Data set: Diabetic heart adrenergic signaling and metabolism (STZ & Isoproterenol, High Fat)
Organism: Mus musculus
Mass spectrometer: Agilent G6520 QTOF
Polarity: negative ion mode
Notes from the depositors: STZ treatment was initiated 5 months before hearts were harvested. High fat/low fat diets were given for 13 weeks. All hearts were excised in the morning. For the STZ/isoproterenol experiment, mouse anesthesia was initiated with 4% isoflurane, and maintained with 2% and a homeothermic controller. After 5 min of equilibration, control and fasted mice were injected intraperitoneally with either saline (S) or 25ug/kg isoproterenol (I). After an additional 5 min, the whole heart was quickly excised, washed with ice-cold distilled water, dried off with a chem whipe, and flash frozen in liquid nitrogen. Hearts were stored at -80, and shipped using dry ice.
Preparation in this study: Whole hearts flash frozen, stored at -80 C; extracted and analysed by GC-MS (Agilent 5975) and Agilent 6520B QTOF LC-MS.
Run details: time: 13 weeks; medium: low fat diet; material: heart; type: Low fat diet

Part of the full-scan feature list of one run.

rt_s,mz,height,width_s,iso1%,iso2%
1964,701.488,9.7e2,11,-,-
1964,779.515,8.8e2,28,-,-
1964,806.477,8.2e2,7,-,-
1966,327.219,1.1e3,8,-,-
1967,840.541,2.3e3,170,-,-
1967,778.513,1.8e3,92,-,-
1967,289.042,1.0e3,8,-,-
1968,479.155,8.6e2,32,-,-
1969,732.473,1.4e3,27,-,-
1971,911.531,9.1e2,26,-,-
1972,809.551,1.5e3,144,-,-
1974,465.105,8.1e2,7,-,-
1975,289.046,8.6e2,37,-,-
1976,781.468,1.0e3,36,-,-
1978,759.532,1.4e3,26,-,-
1978,120.030,8.8e2,45,-,-
1979,770.531,1.4e3,19,-,-
1979,873.563,1.2e3,49,-,-
1980,802.515,9.6e2,35,-,-
1981,808.550,2.9e3,143,-,-
1981,825.519,9.1e2,13,-,-
1983,899.534,2.0e3,66,64,-
1983,834.514,8.5e2,7,-,-
1985,465.116,1.1e3,8,-,-
1985,745.450,9.3e2,6,-,-
1986,755.459,1.3e3,15,-,-
1986,329.236,9.2e2,36,-,-
1987,750.502,4.1e3,82,-,-
1987,146.019,9.4e2,68,-,-
1988,806.479,1.1e3,8,-,-
1988,327.216,8.6e2,28,-,-
1989,755.484,1.1e3,32,-,-
1989,802.519,8.0e2,14,-,-
1990,479.153,9.2e2,23,-,-
1991,593.547,1.1e3,82,-,-
1991,407.139,8.5e2,39,-,-
1993,816.537,2.0e3,25,-,-
1993,778.520,1.1e3,10,-,-
1994,786.501,4.4e3,105,-,-
1994,752.507,9.6e2,23,-,-
1995,745.456,9.7e2,32,-,-
1995,275.092,8.0e2,55,-,-
1997,285.083,9.9e2,9,-,-
1998,866.533,1.3e3,33,-,-
1998,767.507,1.2e3,49,-,-
2000,787.502,2.3e3,84,-,-
2002,766.502,3.6e3,67,-,-
2002,465.103,9.5e2,11,-,-
2003,232.990,8.9e2,55,-,-
2004,770.542,1.7e3,23,-,-
2005,280.223,1.3e3,8,-,-
2005,825.522,9.9e2,13,-,-
2007,285.085,1.3e3,13,-,-
2007,701.479,8.3e2,25,-,-
2008,758.500,1.2e3,13,50,-
2008,771.527,1.0e3,27,-,-
2011,726.493,3.7e3,77,-,-
2011,866.530,1.3e3,34,-,-
2011,759.488,9.0e2,25,-,-
2011,938.962,8.9e2,66,-,-
2011,465.112,8.7e2,11,-,-
2012,781.468,9.6e2,6,72,-
2013,880.535,8.1e2,28,-,-
2014,618.554,8.9e2,52,-,-
2016,914.551,1.9e3,66,-,-
2016,824.519,1.9e3,102,49,-
2016,771.541,1.1e3,44,-,-
2019,770.538,2.1e3,55,-,-
2019,325.017,8.9e2,12,-,-
2020,120.029,1.0e3,10,-,-
2020,208.059,8.1e2,45,-,-
2021,727.500,1.7e3,64,-,-
2021,721.450,1.6e3,71,-,-
2023,758.485,1.6e3,28,-,-
2023,761.501,1.5e3,28,-,-
2024,784.552,4.2e3,69,52,-
2024,247.034,1.2e3,31,-,-
2024,747.480,9.8e2,27,-,-
2025,752.495,1.3e3,9,-,-
2028,755.504,8.4e2,13,-,-
2030,849.536,1.6e3,88,-,-
2032,754.510,1.6e3,75,-,-
2035,913.547,3.5e3,65,-,-
2036,818.539,1.2e3,37,-,-
2037,253.202,8.3e2,22,-,-
2037,177.032,8.0e2,22,-,-
2040,866.534,9.7e2,9,-,-
2043,885.519,2.2e3,73,-,-
2043,890.534,9.7e2,45,-,-
2043,681.545,8.7e2,18,-,-
2044,778.531,1.3e3,36,-,-
2046,842.525,1.3e3,78,-,-
2046,700.495,1.3e3,17,-,-
2046,804.548,1.0e3,48,-,-
2046,657.543,9.2e2,15,-,-
2048,886.522,1.2e3,59,-,-
2048,289.044,1.0e3,29,-,-
2050,848.530,2.8e3,18,-,-
2052,778.539,1.0e3,44,-,-
2052,198.945,8.9e2,14,-,-
2053,671.556,8.8e2,14,-,-
2054,208.060,8.6e2,23,-,-
2056,232.909,9.2e2,25,-,-
2058,289.042,1.1e3,8,-,-
2058,700.507,9.5e2,10,-,-
2059,806.554,1.3e3,38,-,-
2059,868.557,8.0e2,9,-,-
2060,761.498,1.3e3,36,-,-
2061,804.550,9.6e2,30,-,-
2064,232.989,9.0e2,51,-,-
2064,671.562,9.0e2,60,-,-
2065,257.910,8.1e2,45,-,-
2068,700.497,9.1e2,8,-,-
2069,834.547,1.4e3,30,52,-
2070,848.509,2.3e3,10,-,-
2070,814.517,8.9e2,40,-,-
2070,422.211,8.6e2,84,-,-
2072,136.883,8.4e2,22,-,-
2072,672.554,8.2e2,16,-,-
2073,842.537,9.7e2,18,-,-
2076,233.031,9.2e2,11,-,-
2077,465.107,1.2e3,16,-,-
2079,232.912,8.9e2,22,-,-
2080,271.085,8.5e2,18,-,-
2084,592.334,1.1e3,8,-,-
2084,683.555,9.2e2,67,-,-
2084,391.266,8.7e2,14,-,-
2085,232.988,9.1e2,14,-,-
2086,794.530,1.1e3,10,-,-
2086,874.542,9.9e2,12,-,-
2086,141.007,8.1e2,40,-,-
2087,849.496,1.5e3,24,-,-
2091,657.540,9.9e2,51,-,-
